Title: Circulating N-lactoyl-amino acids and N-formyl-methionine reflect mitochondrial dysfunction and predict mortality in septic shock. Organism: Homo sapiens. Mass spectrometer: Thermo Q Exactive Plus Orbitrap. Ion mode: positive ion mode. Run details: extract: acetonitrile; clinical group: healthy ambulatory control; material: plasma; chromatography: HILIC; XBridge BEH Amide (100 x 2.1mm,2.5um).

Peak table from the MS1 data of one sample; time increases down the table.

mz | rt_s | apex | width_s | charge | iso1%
162.076 | 313 | 5.5e5 | 15 | - | -
317.056 | 313 | 5.0e5 | 19 | - | -
194.118 | 313 | 4.1e5 | 39 | - | -
214.130 | 313 | 3.5e5 | 6 | - | -
203.045 | 313 | 3.2e5 | 5 | - | -
205.097 | 313 | 2.8e5 | 12 | - | -
74.060 | 313 | 2.8e5 | 8 | - | -
514.264 | 313 | 2.3e5 | 4 | - | -
104.075 | 313 | 2.2e5 | 4 | - | -
339.038 | 313 | 1.9e5 | 9 | - | -
758.569 | 313 | 1.8e5 | 16 | 1 | 52
782.569 | 313 | 1.6e5 | 15 | - | -
323.100 | 313 | 1.4e5 | 5 | - | -
309.106 | 313 | 1.4e5 | 4 | - | -
175.119 | 313 | 1.2e5 | 23 | - | -
303.196 | 313 | 1.2e5 | 4 | - | -
421.151 | 313 | 1.1e5 | 6 | - | -
178.071 | 313 | 1.1e5 | 8 | - | -
150.086 | 313 | 1.1e5 | 13 | - | -
188.092 | 313 | 1.0e5 | 9 | - | -
415.132 | 313 | 1.0e5 | 10 | - | -
390.138 | 313 | 9.6e4 | 6 | - | -
392.105 | 313 | 8.5e4 | 15 | - | -
194.102 | 313 | 8.2e4 | 17 | - | -
337.142 | 313 | 7.7e4 | 14 | - | -
128.107 | 313 | 7.7e4 | 21 | - | -
784.583 | 313 | 6.9e4 | 15 | - | -
806.567 | 313 | 6.8e4 | 13 | - | -
221.024 | 313 | 6.7e4 | 8 | - | -
261.011 | 313 | 6.6e4 | 6 | - | -
525.121 | 313 | 6.6e4 | 9 | - | -
808.581 | 313 | 6.1e4 | 14 | - | -
72.044 | 313 | 6.0e4 | 17 | - | -
187.079 | 313 | 5.7e4 | 9 | - | -
409.112 | 313 | 5.6e4 | 8 | - | -
408.179 | 313 | 5.6e4 | 12 | - | -
130.077 | 313 | 5.4e4 | 14 | - | -
214.118 | 313 | 5.2e4 | 7 | - | -
133.105 | 313 | 5.2e4 | 11 | - | -
224.043 | 313 | 5.1e4 | 9 | - | -
169.060 | 313 | 4.5e4 | 7 | - | -
93.021 | 313 | 4.5e4 | 18 | - | -
82.065 | 313 | 4.3e4 | 7 | - | -
170.081 | 313 | 3.6e4 | 13 | - | -
138.066 | 313 | 3.6e4 | 13 | - | -
279.159 | 313 | 3.5e4 | 13 | - | -
158.118 | 313 | 3.4e4 | 16 | - | -
283.140 | 314 | 3.2e5 | 6 | 1 | 16
127.032 | 314 | 3.2e5 | 6 | - | -
321.082 | 314 | 3.1e5 | 7 | - | -
231.094 | 314 | 2.2e5 | 6 | - | -
201.030 | 314 | 2.1e5 | 5 | - | -
285.116 | 314 | 2.0e5 | 6 | - | -
104.067 | 314 | 1.7e5 | 6 | - | -
104.074 | 314 | 1.7e5 | 4 | - | -
316.103 | 314 | 1.4e5 | 6 | - | -
349.151 | 314 | 9.9e4 | 5 | - | -
430.160 | 314 | 9.8e4 | 7 | - | -
142.086 | 314 | 9.4e4 | 22 | - | -
245.149 | 314 | 7.6e4 | 15 | - | -
288.087 | 314 | 6.8e4 | 7 | - | -
159.113 | 314 | 6.4e4 | 13 | - | -
116.107 | 314 | 6.2e4 | 21 | - | -
132.077 | 315 | 5.2e5 | 6 | - | -
146.092 | 315 | 3.3e5 | 7 | - | -
191.103 | 315 | 3.2e5 | 6 | - | -
190.107 | 315 | 2.7e5 | 8 | - | -
208.088 | 315 | 2.1e5 | 7 | - | -
268.073 | 315 | 2.1e5 | 5 | - | -
164.092 | 315 | 1.9e5 | 8 | - | -
479.150 | 315 | 1.7e5 | 6 | - | -
270.958 | 315 | 1.7e5 | 6 | - | -
202.068 | 315 | 1.6e5 | 13 | - | -
248.976 | 315 | 1.2e5 | 4 | - | -
413.142 | 315 | 1.1e5 | 6 | - | -
189.123 | 315 | 9.1e4 | 7 | - | -
288.101 | 315 | 8.7e4 | 5 | - | -
382.090 | 315 | 7.1e4 | 5 | - | -
187.071 | 315 | 6.8e4 | 14 | - | -
136.037 | 315 | 4.1e4 | 6 | - | -
263.074 | 316 | 8.6e5 | 8 | 1 | 8
127.050 | 316 | 7.8e5 | 7 | - | -
128.071 | 316 | 6.6e5 | 9 | - | -
198.124 | 316 | 5.6e5 | 6 | - | -
248.086 | 316 | 3.5e5 | 5 | - | -
81.045 | 316 | 1.8e5 | 21 | - | -
307.138 | 316 | 1.4e5 | 5 | - | -
185.098 | 316 | 1.4e5 | 5 | - | -
161.038 | 316 | 1.3e5 | 7 | - | -
249.085 | 316 | 9.0e4 | 14 | - | -
271.092 | 316 | 8.5e4 | 5 | - | -
208.118 | 316 | 7.3e4 | 6 | - | -
202.011 | 316 | 5.9e4 | 5 | - | -
266.075 | 316 | 5.1e4 | 5 | - | -
230.114 | 316 | 4.9e4 | 7 | - | -
549.230 | 316 | 4.2e4 | 5 | - | -
396.108 | 318 | 8.1e5 | 5 | 1 | 13
191.018 | 318 | 3.5e5 | 5 | - | -
202.101 | 318 | 3.4e5 | 6 | - | -
205.118 | 318 | 3.3e5 | 7 | - | -
156.077 | 318 | 3.2e5 | 17 | - | -
147.113 | 318 | 1.7e5 | 12 | - | -
334.139 | 318 | 1.7e5 | 6 | - | -
229.590 | 318 | 1.7e5 | 5 | - | -
285.156 | 318 | 1.6e5 | 6 | - | -
318.095 | 318 | 1.4e5 | 6 | - | -
228.098 | 318 | 1.4e5 | 6 | - | -
200.014 | 318 | 1.3e5 | 8 | - | -
182.092 | 318 | 1.3e5 | 21 | - | -
324.115 | 318 | 1.2e5 | 6 | - | -
262.129 | 318 | 6.6e4 | 5 | - | -
312.050 | 318 | 5.3e4 | 6 | - | -
74.024 | 318 | 5.2e4 | 5 | - | -
76.076 | 318 | 4.8e4 | 10 | - | -
258.108 | 318 | 4.7e4 | 5 | - | -
360.128 | 318 | 4.7e4 | 6 | - | -
133.061 | 318 | 3.7e4 | 6 | - | -
221.996 | 318 | 3.3e4 | 5 | - | -
295.129 | 319 | 7.7e5 | 5 | - | -
131.118 | 319 | 7.5e5 | 10 | - | -
233.063 | 319 | 5.9e5 | 5 | - | -
381.028 | 319 | 4.3e5 | 6 | - | -
417.198 | 319 | 3.2e5 | 5 | - | -
170.092 | 319 | 2.9e5 | 20 | - | -
396.039 | 319 | 2.9e5 | 6 | - | -
215.139 | 319 | 2.7e5 | 20 | - | -
307.026 | 319 | 2.3e5 | 8 | - | -
403.010 | 319 | 2.2e5 | 6 | - | -
313.046 | 319 | 2.0e5 | 8 | - | -
267.120 | 319 | 1.9e5 | 5 | - | -
255.145 | 319 | 1.8e5 | 6 | - | -
125.071 | 319 | 1.6e5 | 13 | - | -
230.186 | 319 | 1.3e5 | 10 | - | -
254.026 | 319 | 9.1e4 | 6 | - | -
226.155 | 319 | 6.6e4 | 6 | - | -
265.105 | 319 | 6.5e4 | 5 | - | -
230.139 | 319 | 6.4e4 | 11 | - | -
227.139 | 319 | 6.3e4 | 7 | - | -
346.222 | 319 | 5.9e4 | 5 | - | -
306.030 | 319 | 5.3e4 | 8 | - | -
507.066 | 319 | 4.6e4 | 5 | - | -
126.066 | 319 | 4.1e4 | 8 | - | -
130.159 | 319 | 3.8e4 | 12 | - | -
108.044 | 319 | 3.6e4 | 9 | - | -
88.076 | 320 | 4.8e5 | 41 | - | -
234.981 | 320 | 6.3e4 | 6 | - | -
176.128 | 320 | 6.0e4 | 6 | - | -
268.052 | 321 | 8.2e5 | 5 | - | -
219.027 | 321 | 5.5e5 | 4 | - | -
228.974 | 321 | 3.5e5 | 4 | - | -
159.076 | 321 | 3.5e5 | 5 | - | -
131.082 | 321 | 2.8e5 | 5 | - | -
93.065 | 321 | 2.5e5 | 6 | - | -
96.922 | 321 | 2.2e5 | 6 | - | -
75.055 | 321 | 2.0e5 | 12 | - | -
218.081 | 321 | 1.5e5 | 6 | - | -
279.048 | 321 | 1.1e5 | 6 | - | -
104.992 | 321 | 9.4e4 | 10 | - | -
124.039 | 321 | 8.4e4 | 19 | - | -
255.107 | 321 | 5.7e4 | 5 | - | -
187.144 | 321 | 4.8e4 | 7 | - | -
160.097 | 322 | 6.4e5 | 5 | - | -
225.047 | 322 | 5.1e5 | 5 | - | -
96.927 | 322 | 3.9e5 | 4 | - | -
375.098 | 322 | 1.5e5 | 7 | - | -
212.956 | 322 | 1.1e5 | 7 | - | -
228.080 | 322 | 6.8e4 | 7 | - | -
192.102 | 322 | 6.1e4 | 9 | - | -
162.899 | 324 | 2.3e5 | 8 | - | -
476.744 | 324 | 1.7e5 | 5 | - | -
119.086 | 324 | 4.5e4 | 6 | - | -
281.090 | 324 | 4.5e4 | 5 | - | -
204.042 | 325 | 4.6e5 | 5 | - | -
198.053 | 325 | 2.6e5 | 6 | - | -
316.785 | 325 | 2.4e5 | 8 | - | -
179.982 | 325 | 2.1e5 | 5 | - | -
414.743 | 325 | 1.8e5 | 5 | - | -
414.762 | 325 | 1.4e5 | 7 | - | -
278.830 | 325 | 1.3e5 | 6 | - | -
370.754 | 325 | 1.3e5 | 5 | - | -
378.786 | 325 | 1.1e5 | 6 | - | -
314.845 | 325 | 9.6e4 | 5 | - | -
191.982 | 326 | 2.1e5 | 8 | - | -
474.765 | 326 | 2.0e5 | 9 | - | -
242.079 | 326 | 2.0e5 | 7 | - | -
267.111 | 326 | 1.8e5 | 9 | - | -
158.040 | 326 | 1.5e5 | 15 | - | -
510.741 | 326 | 1.3e5 | 15 | - | -
232.073 | 326 | 1.3e5 | 14 | - | -
796.525 | 326 | 4.5e4 | 5 | - | -
136.930 | 327 | 2.8e5 | 13 | - | -
570.762 | 327 | 2.6e5 | 15 | - | -
376.806 | 327 | 2.6e5 | 15 | - | -
166.951 | 327 | 2.5e5 | 14 | - | -
182.058 | 327 | 2.2e5 | 7 | - | -
263.002 | 327 | 2.0e5 | 10 | - | -
356.855 | 327 | 1.9e5 | 10 | - | -
416.895 | 327 | 1.8e5 | 9 | - | -
632.760 | 327 | 1.6e5 | 7 | - | -
552.809 | 327 | 1.3e5 | 12 | - | -
